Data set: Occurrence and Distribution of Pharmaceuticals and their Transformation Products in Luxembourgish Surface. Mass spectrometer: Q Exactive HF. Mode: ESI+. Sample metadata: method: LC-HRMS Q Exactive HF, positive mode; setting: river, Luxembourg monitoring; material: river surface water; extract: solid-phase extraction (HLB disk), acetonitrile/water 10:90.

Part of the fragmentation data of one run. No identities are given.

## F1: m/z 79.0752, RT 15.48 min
61.011 33
62.019 6
62.990 3
63.998 100

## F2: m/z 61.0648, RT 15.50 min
52.904 1
61.065 100

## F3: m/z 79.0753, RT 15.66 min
61.011 34
62.019 8
62.990 3
63.998 100

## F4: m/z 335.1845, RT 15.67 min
95.085 13
121.101 15
123.080 13
135.080 13
137.096 14
161.096 14
173.096 14
201.128 14
229.158 16
243.138 19
243.174 15
245.153 13
257.153 20
271.133 14
271.169 30
275.164 19
289.143 23
289.180 32
299.163 35
317.138 32
317.174 60
335.183 100

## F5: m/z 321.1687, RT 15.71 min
109.101 11
123.080 10
135.080 10
145.101 10
159.116 12
171.117 10
173.132 10
208.025 10
215.142 13
229.158 11
233.152 10
243.137 15
247.168 10
257.153 30
261.148 28
275.164 29
285.147 23
285.184 14
303.120 10
303.158 51
303.194 13
321.167 100

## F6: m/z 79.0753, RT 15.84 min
61.011 35
62.019 9
62.990 3
63.998 100

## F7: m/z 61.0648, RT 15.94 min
61.011 1
61.040 46
61.048 21
61.065 100

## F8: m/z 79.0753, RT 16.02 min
61.011 35
62.019 8
62.990 3
63.998 100

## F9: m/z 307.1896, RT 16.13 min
95.085 17
111.080 17
123.080 17
151.075 100
155.070 26
189.127 81
195.101 18
207.138 52
229.158 18
231.137 48
233.153 17
243.137 25
243.174 16
247.132 16
247.169 23
249.148 39
261.148 35
261.184 31
271.168 35
289.142 47
289.179 57
307.187 85

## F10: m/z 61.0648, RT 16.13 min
61.011 1
61.040 41
61.048 15
61.065 100

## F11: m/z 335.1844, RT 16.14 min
107.086 15
121.101 14
133.101 12
147.117 15
159.117 12
175.112 12
201.127 14
229.122 13
229.159 14
243.137 14
243.174 12
253.158 12
257.153 12
271.132 15
271.168 32
275.164 26
289.179 32
299.164 25
317.138 20
317.174 47
317.209 13
335.183 100

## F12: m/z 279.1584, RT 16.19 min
95.085 10
107.085 10
121.101 11
123.080 9
133.101 10
149.023 19
159.117 12
173.096 10
173.132 13
187.148 10
201.127 17
205.122 10
215.143 22
219.101 8
219.137 29
233.153 52
243.137 16
247.132 10
261.111 10
261.148 46
261.184 12
279.157 100

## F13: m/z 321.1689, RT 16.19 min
95.085 8
109.101 10
121.101 8
123.080 8
137.096 8
145.101 9
149.096 8
173.132 8
187.111 10
205.122 8
215.143 10
217.122 10
229.158 8
243.138 13
257.153 24
261.148 20
275.163 28
285.148 11
285.184 11
303.158 28
303.194 21
321.167 100

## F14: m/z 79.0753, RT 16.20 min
61.011 33
62.019 8
62.990 3
63.998 100

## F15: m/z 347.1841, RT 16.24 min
97.065 6
107.085 6
121.101 6
133.101 7
135.080 7
151.075 7
187.112 6
209.213 7
213.127 6
227.143 7
241.158 9
255.174 8
269.154 11
283.169 20
287.163 13
301.179 24
311.163 13
311.200 6
329.138 13
329.173 39
329.209 11
347.183 100

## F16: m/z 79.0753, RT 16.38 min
61.011 37
62.019 8
62.990 3
63.998 100

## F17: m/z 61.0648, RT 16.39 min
61.040 40
61.048 15
61.065 100

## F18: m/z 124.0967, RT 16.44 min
56.050 33
59.930 69
81.070 30
96.044 100
100.907 30
106.075 44
109.967 68

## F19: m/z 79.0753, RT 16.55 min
61.011 33
62.019 8
62.990 4
63.998 100

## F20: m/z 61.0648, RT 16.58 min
61.040 35
61.065 100

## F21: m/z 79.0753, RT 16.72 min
61.011 35
62.019 9
62.990 4
63.998 100

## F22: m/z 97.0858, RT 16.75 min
55.018 63
55.054 31
67.054 56
69.034 27
69.045 92
69.070 90
79.054 100

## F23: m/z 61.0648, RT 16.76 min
61.040 34
61.065 100

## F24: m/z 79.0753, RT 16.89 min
61.011 36
62.019 9
62.990 4
63.998 100

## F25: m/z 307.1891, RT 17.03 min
85.065 10
90.977 10
95.086 23
109.101 10
123.080 12
147.117 13
187.148 10
189.127 12
219.138 13
231.137 10
243.173 20
247.132 11
247.169 12
249.148 14
261.148 14
261.184 24
271.169 20
275.163 12
289.124 12
289.142 17
289.179 40
307.188 100

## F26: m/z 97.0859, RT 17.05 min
55.018 79
69.045 100
69.070 71
70.029 33
79.054 91
92.939 32

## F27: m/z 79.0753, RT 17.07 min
60.989 1
61.011 34
62.019 7
62.990 3
63.998 100

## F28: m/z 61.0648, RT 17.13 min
61.040 35
61.065 100

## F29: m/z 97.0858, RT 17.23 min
55.018 42
55.054 38
67.054 53
69.045 95
69.070 63
74.088 34
79.054 100

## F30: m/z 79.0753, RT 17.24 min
61.011 32
62.019 9
62.990 3
63.998 100

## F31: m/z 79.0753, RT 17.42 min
61.011 35
62.019 7
62.990 3
63.998 100

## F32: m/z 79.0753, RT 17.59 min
61.011 41
62.019 9
62.990 4
63.998 100
74.096 2

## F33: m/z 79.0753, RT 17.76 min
61.011 33
62.018 8
62.990 4
63.998 100
77.026 1

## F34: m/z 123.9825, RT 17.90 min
54.928 22
59.930 89
70.059 26
74.009 25
82.073 36
96.044 75
106.075 43
109.967 100

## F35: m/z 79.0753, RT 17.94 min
59.044 1
61.011 31
62.019 9
62.990 4
63.998 100

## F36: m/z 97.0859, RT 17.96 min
55.018 65
55.054 69
60.963 29
69.045 100
69.070 87
79.054 92
86.078 33

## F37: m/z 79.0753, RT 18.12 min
61.011 38
62.019 7
62.990 3
63.998 100

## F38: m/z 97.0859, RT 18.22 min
55.018 47
55.054 64
69.045 100
69.070 68
79.054 55

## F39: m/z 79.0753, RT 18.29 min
57.920 1
61.011 35
62.019 8
62.990 3
63.998 100

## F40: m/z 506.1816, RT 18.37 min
142.939 2
218.045 100
240.027 68
311.125 11

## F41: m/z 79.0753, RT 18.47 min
61.011 37
62.019 7
62.990 4
63.998 100
65.023 1

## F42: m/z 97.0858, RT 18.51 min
55.018 47
67.054 45
69.045 100
69.070 43
70.029 31
79.054 90

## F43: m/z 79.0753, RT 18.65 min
61.011 33
62.019 6
62.990 4
63.998 100
69.038 1
77.070 2

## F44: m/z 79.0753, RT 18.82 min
61.011 39
62.019 9
62.990 4
63.998 100
73.756 2
77.009 2

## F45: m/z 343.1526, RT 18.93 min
95.085 2
105.033 9
107.086 1
123.117 1
142.938 11
163.075 20
173.132 1
197.133 1
240.232 100
283.169 1
297.221 1
299.198 1
311.126 11
325.143 1
325.178 1
325.216 3
343.151 2

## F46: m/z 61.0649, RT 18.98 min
61.040 22
61.065 100
61.087 1

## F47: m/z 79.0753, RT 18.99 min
56.439 2
61.011 33
62.019 8
62.990 2
63.998 100

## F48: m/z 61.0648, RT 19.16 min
61.040 21
61.065 100
61.087 1

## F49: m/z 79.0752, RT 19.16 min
50.795 2
53.065 2
56.119 2
61.011 35
62.019 6
62.990 4
63.998 100

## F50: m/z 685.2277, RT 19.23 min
112.075 3
275.011 2
292.013 3
293.021 8
307.037 4
320.009 2
341.057 1
353.102 1
356.067 3
384.064 3
384.113 1
388.071 6
401.067 2
427.118 2
429.098 2
454.105 1
455.113 11
473.124 100
499.103 18
517.114 10
565.208 4
685.228 7

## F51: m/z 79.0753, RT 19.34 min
52.510 2
61.011 38
62.019 10
62.990 3
63.998 100

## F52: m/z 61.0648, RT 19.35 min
61.040 20
61.065 100
61.084 13

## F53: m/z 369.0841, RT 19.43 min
80.948 57
91.102 2
95.086 2
106.021 2
109.101 2
117.968 2
142.938 28
190.984 2
282.734 2
311.126 100
333.700 2
341.130 2
351.233 3

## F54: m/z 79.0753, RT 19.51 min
61.011 35
61.472 2
62.019 9
62.990 4
63.998 100
71.183 2
76.709 2

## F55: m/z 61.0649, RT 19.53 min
61.040 17
61.065 100
61.084 14

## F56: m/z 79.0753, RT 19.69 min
61.011 36
62.019 7
62.990 3
63.998 100

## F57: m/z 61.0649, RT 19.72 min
61.040 18
61.065 100
61.084 15

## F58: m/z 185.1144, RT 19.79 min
58.033 6
65.926 6
71.086 6
114.961 6
139.042 6
143.086 7
157.101 10
163.090 6
185.115 100

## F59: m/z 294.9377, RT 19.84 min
79.961 17
81.070 28
84.057 16
88.067 19
90.977 100
98.984 47
158.964 40
170.031 18
185.817 18
212.005 28
224.158 19
252.169 19

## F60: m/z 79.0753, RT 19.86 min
54.226 2
61.011 30
61.186 2
62.019 7
62.748 2
62.990 6
63.998 100
64.973 2
65.967 2
66.098 2
68.724 2
69.820 2
72.013 2
